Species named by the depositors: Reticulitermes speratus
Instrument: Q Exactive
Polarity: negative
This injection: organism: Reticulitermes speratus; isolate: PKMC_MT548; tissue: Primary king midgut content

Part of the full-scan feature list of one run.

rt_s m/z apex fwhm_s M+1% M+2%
1092 468.817 1.3e4 37 - -
1092 276.907 1.3e4 24 - -
1092 274.890 1.3e4 42 - -
1094 489.828 1.8e4 26 - -
1094 257.993 1.6e4 110 - -
1094 435.894 1.6e4 30 - -
1094 344.979 1.3e4 96 - -
1098 490.808 1.5e4 28 - -
1100 521.213 2.1e4 75 - -
1100 521.845 1.5e4 38 - -
1100 294.954 1.5e4 81 - -
1100 343.893 1.4e4 67 - -
1100 277.877 1.3e4 94 - -
1101 257.959 2.4e4 33 - -
1107 502.858 1.4e4 10 - -
1107 342.897 1.4e4 58 - -
1107 337.916 1.3e4 30 - -
1108 296.948 1.6e4 93 - -
1108 488.879 1.4e4 28 - -
1109 495.844 1.7e4 46 - -
1109 384.054 1.5e4 44 - -
1111 492.856 1.4e4 18 - -
1111 402.938 1.3e4 25 - -
1113 412.852 1.5e4 11 - -
1114 518.832 2.0e4 58 - -
1114 450.845 1.9e4 21 - -
1114 487.811 1.3e4 16 - -
1116 521.774 2.4e4 8 - -
1116 406.847 2.0e4 12 - -
1116 466.816 1.7e4 17 - -
1116 384.863 1.6e4 54 - -
1117 608.810 1.7e4 28 - -
1117 657.257 1.4e4 56 - -
1119 457.317 3.5e4 13 - -
1119 400.858 1.6e4 115 - -
1119 323.029 1.5e4 23 - -
1121 437.847 2.9e4 33 - -
1121 660.709 2.2e4 48 - -
1121 349.242 1.7e4 7 - -
1121 370.931 1.6e4 117 - -
1121 340.916 1.4e4 11 - -
1121 353.856 1.4e4 10 - -
1121 425.863 1.4e4 27 - -
1123 411.882 1.5e4 35 - -
1126 285.244 2.8e4 15 - -
1126 547.154 1.6e4 56 - -
1126 384.884 1.6e4 23 - -
1126 698.911 1.5e4 43 - -
1126 573.788 1.5e4 20 - -
1126 310.880 1.3e4 130 - -
1128 236.929 2.2e4 26 - -
1128 442.883 1.8e4 73 - -
1128 438.918 1.7e4 13 - -
1128 408.894 1.3e4 24 - -
1129 469.865 1.8e4 56 - -
1129 377.938 1.5e4 30 - -
1129 572.789 1.3e4 25 - -
1131 585.820 1.4e4 24 - -
1131 374.846 1.4e4 32 - -
1134 386.842 3.7e4 5 - -
1134 328.885 3.1e4 7 - -
1134 324.908 2.9e4 15 - -
1134 310.858 2.7e4 15 - -
1134 305.861 2.4e4 4 - -
1134 318.907 2.2e4 25 - -
1134 556.796 2.0e4 8 - -
1134 426.838 1.9e4 15 - -
1134 465.820 1.8e4 13 - -
1134 256.937 1.6e4 31 - -
1134 378.868 1.4e4 31 - -
1134 342.825 1.3e4 28 - -
1134 326.852 1.3e4 13 - -
1134 490.808 1.3e4 18 - -
1135 273.881 1.9e4 49 - -
1135 323.910 1.4e4 154 - -
1135 341.880 1.4e4 31 - -
1135 521.844 1.3e4 31 - -
1138 357.061 1.6e4 101 - -
1139 525.304 1.4e4 9 - -
1139 387.893 1.3e4 19 - -
1141 480.990 1.8e4 120 - -
1141 343.893 1.4e4 61 - -
1141 371.850 1.3e4 34 - -
1141 306.909 1.3e4 99 - -
1143 457.119 1.4e4 18 - -
1146 316.897 2.1e4 19 - -
1146 349.944 1.5e4 106 - -
1147 396.890 2.2e4 36 - -
1147 327.955 2.0e4 76 - -
1147 323.028 1.5e4 11 - -
1147 379.866 1.5e4 121 - -
1147 342.897 1.3e4 51 - -
1149 393.893 2.2e4 61 - -
1149 601.794 1.3e4 27 - -
1150 231.871 1.5e4 243 - -
1150 521.775 1.4e4 19 - -
1150 518.832 1.4e4 33 - -
1152 459.805 1.7e4 11 - -
1152 585.820 1.6e4 31 - -
1152 573.789 1.4e4 18 - -
